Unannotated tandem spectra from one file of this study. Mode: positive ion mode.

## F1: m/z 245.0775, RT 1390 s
118.0596:2 130.1483:7 136.1071:3 148.1289:8 157.1094:3 169.1814:4 172.1806:4 176.0906:3 177.1084:2 178.8596:3 184.0052:3 189.2059:6 192.1283:3 198.1653:8 199.1768:21 209.0974:6 210.2026:3 214.2634:6 226.2235:99 227.2035:100 228.1897:24 229.2778:27

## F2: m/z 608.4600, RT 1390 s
265.2003:24 445.2392:23 446.2787:25 477.2048:15 487.2083:18 488.2697:15 492.3513:18 493.3237:19 494.3165:14 495.3062:14 545.0487:15 547.2592:17 563.3168:20 564.3641:22 571.4160:14 572.4141:28 577.2629:13 589.3876:99 590.4003:100 591.3799:38 598.2648:19 599.1210:27

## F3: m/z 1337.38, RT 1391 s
509.3577:12 671.2539:26 689.2832:14 833.2878:31 834.4021:9 851.3026:32 852.3859:7 953.4430:10 995.3650:36 996.3766:13 1013.3923:69 1014.3115:18 1115.3586:17 1157.3127:42 1158.3356:16 1175.3845:98 1176.4030:34 1217.3754:13 1218.4817:9 1277.3723:100 1278.4727:50 1319.3571:7

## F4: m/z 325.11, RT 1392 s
162.1552:6 163.1084:3 180.2233:2 211.1307:5 235.1339:2 264.1535:3 278.1395:3 279.1059:4 280.1981:6 281.3333:3 288.2278:15 289.2341:4 306.0815:100 307.1812:22 308.1753:6

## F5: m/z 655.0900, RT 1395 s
483.5216:12 492.3553:14 493.3176:13 509.2953:26 510.2270:40 511.3690:11 521.2708:21 527.2382:35 535.2653:14 595.3208:11 609.7946:11 610.4929:14 611.7471:20 618.4131:13 624.7400:10 626.3342:12 635.7010:14 636.4036:100 637.2902:84 638.2898:22 645.1755:40 645.9553:15

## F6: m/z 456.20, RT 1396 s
180.1417:10 188.0786:3 276.1982:16 277.1799:4 287.1526:3 294.1610:5 325.2039:10 326.3256:3 335.1324:4 347.1438:22 348.2148:4 365.1874:5 366.2025:3 395.0347:3 410.3269:3 411.4198:5 420.2451:3 437.2321:32 438.1982:100 439.2241:11 446.0418:8 447.1584:11

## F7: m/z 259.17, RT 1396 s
130.1309:6 140.1087:15 141.1786:14 144.0704:13 147.1939:5 168.0704:5 183.1033:5 191.2269:7 195.1276:10 198.1312:6 199.1976:14 213.1506:87 214.1974:36 215.1812:12 222.1413:42 223.2065:24 240.2371:76 241.1932:100 242.1788:34 243.1592:7 250.2969:18 253.0763:5

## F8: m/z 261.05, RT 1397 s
129.1403:35 147.1364:19 148.1572:9 175.1491:5 180.1978:5 202.1582:8 203.0796:4 205.2346:5 212.2438:6 214.2442:34 215.2282:9 216.1981:16 217.2147:12 219.1614:5 224.2598:16 242.1305:100 243.1848:58 244.1730:39 245.2262:11 251.1403:16 252.1244:5 253.2323:7

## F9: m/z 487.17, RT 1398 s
180.1178:15 261.2638:17 340.1660:13 365.2846:12 366.3453:10 367.2933:12 371.2075:10 373.1589:11 381.1646:13 427.0655:12 428.9092:10 441.2204:21 442.1949:13 443.3076:22 450.2104:15 451.2661:17 456.1535:11 468.2655:100 469.2098:99 470.2300:25 477.0354:41 478.0588:46

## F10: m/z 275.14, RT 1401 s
118.1462:5 130.1570:7 147.1704:5 157.1707:7 175.2280:18 184.2199:10 185.0624:10 201.2411:7 203.2576:11 204.1008:6 211.2113:10 214.2493:9 215.2623:9 229.1592:14 230.2439:7 231.2222:6 238.0350:12 239.2075:18 256.1741:100 257.1861:64 258.2462:15 259.2977:17

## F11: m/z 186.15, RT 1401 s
112.1234:5 113.0777:10 126.1451:4 127.1215:3 128.1162:3 129.0824:5 138.0863:7 140.1073:16 141.1841:12 144.0453:6 145.0385:4 149.1643:4 150.0696:8 155.1175:7 157.1303:13 158.1485:9 162.1425:3 162.8457:8 167.1173:41 168.1412:67 169.1423:100 177.0808:4

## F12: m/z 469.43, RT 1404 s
289.2051:12 306.1130:9 307.1800:13 322.2562:9 329.3486:12 336.3500:10 337.2187:10 340.2872:10 354.3242:11 355.3188:11 379.2298:9 380.2410:10 408.2544:10 409.2109:13 423.4654:11 424.3298:14 425.2008:19 433.2344:10 450.4601:100 451.3300:100 452.2435:37 460.4676:31

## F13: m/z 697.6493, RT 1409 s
356.1924:20 357.1435:51 527.2754:18 528.3495:22 569.4706:17 580.2614:15 608.4845:14 639.3637:16 653.7104:22 655.5017:25 663.2261:14 664.3217:27 668.3712:15 672.3619:16 677.8335:24 680.3174:78 681.4188:100 682.3490:46 683.2333:29 686.8212:60 689.1389:25 689.9047:17

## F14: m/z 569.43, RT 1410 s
226.1325:19 347.1840:12 406.4096:30 407.2422:44 437.1589:11 440.1837:10 454.2570:13 455.3482:12 487.1973:13 506.4301:10 508.4261:15 509.3549:43 510.2421:16 524.4348:22 525.5194:17 532.2004:16 539.1858:10 550.2903:100 551.2207:64 552.2593:42 559.4633:59 560.6338:13

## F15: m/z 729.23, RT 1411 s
386.3832:23 387.2491:52 527.1294:100 528.1744:15 549.1477:35 550.1813:14 567.1976:20 608.6379:32 609.2839:32 613.5386:12 614.4178:19 639.0471:15 668.6664:15 671.2953:14 683.2092:14 684.2948:17 685.2905:22 693.1710:17 710.4657:58 711.4336:91 712.3790:47 720.1936:18

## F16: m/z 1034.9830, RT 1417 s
528.5432:23 573.4337:42 587.3377:26 613.3988:24 819.5918:24 848.7109:26 875.9954:29 919.4803:48 935.3807:24 974.2709:27 989.8147:26 991.4482:39 995.1274:26 995.7461:40 1002.7140:19 1004.3835:36 1006.5308:21 1007.6256:26 1012.9497:26 1015.5444:47 1016.4042:100 1017.5051:60

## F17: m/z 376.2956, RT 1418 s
230.1905:9 231.2350:10 246.0695:10 249.2186:12 261.0886:8 262.1482:18 263.2759:9 265.2538:9 279.2290:9 288.0745:11 315.2164:9 331.2143:15 332.1358:10 333.2492:19 334.3096:20 335.2412:11 341.1670:13 342.2178:10 345.2830:14 359.2063:100 360.2266:96 361.3199:24

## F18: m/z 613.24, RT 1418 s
270.2761:14 271.2699:44 365.3030:14 433.2638:23 443.4313:23 451.4116:15 498.3782:13 505.7749:14 527.3221:25 528.3703:35 544.1556:28 545.0559:20 566.0375:44 567.0811:21 568.2865:17 569.3612:22 576.1951:18 594.3048:100 595.2946:92 596.2865:41 603.2047:27 604.0555:43

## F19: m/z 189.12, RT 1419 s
100.1141:2 105.0812:3 129.1003:64 130.1044:12 142.1375:27 143.1863:100 144.1291:4 145.0286:4 146.0443:19 147.1089:5 154.2020:5 165.0762:2 170.1740:13 171.1544:42 172.1100:32 180.1899:2 180.8042:2

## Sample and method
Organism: Bacillus
Acquired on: LTQ FT
Run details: method: nanoDESI LTQ FT; material: bacterial colony
Title: MS/MS networking guided analysis of molecule and gene cluster families - Figure 1
